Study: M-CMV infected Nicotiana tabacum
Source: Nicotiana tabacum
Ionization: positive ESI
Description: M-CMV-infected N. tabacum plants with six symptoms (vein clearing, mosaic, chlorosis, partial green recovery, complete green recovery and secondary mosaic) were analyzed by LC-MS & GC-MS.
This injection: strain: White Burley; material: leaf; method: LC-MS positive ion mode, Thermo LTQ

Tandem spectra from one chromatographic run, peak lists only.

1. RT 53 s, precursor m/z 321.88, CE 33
277.95	999

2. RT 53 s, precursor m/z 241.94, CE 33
224.00	999
224.85	230
189.04	136
206.90	103
206.16	35

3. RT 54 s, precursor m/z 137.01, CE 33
135.93	999
136.93	95

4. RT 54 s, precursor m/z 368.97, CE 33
136.01	999
270.85	722

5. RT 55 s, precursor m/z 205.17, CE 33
187.13	999
186.08	398
169.91	318
169.13	93
148.98	68
188.04	58
83.95	47

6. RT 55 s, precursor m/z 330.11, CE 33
294.98	999
259.11	222
313.06	87
276.90	65
240.96	38
312.23	35

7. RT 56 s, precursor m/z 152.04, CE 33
151.91	999
134.94	307
122.93	56
109.94	37
108.97	20
135.98	15
123.99	13
134.10	13
132.99	11

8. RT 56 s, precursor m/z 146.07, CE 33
146.06	999
128.02	553
86.85	414
103.96	382
128.95	298
86.00	147
127.15	71
59.95	69

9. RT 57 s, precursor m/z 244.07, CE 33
111.84	999
83.81	32

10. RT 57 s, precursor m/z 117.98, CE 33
71.80	999
117.96	317

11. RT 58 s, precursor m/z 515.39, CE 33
341.39	999
458.35	333
432.24	254
497.29	252
469.28	246
342.29	188
284.17	120
472.29	94
258.22	77
297.33	73
470.34	67
498.46	63
459.35	61
433.33	52
484.38	38
298.32	38

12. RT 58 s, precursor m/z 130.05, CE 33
130.05	999
84.88	124
111.88	64
110.95	29
83.88	9
82.98	7
66.99	5
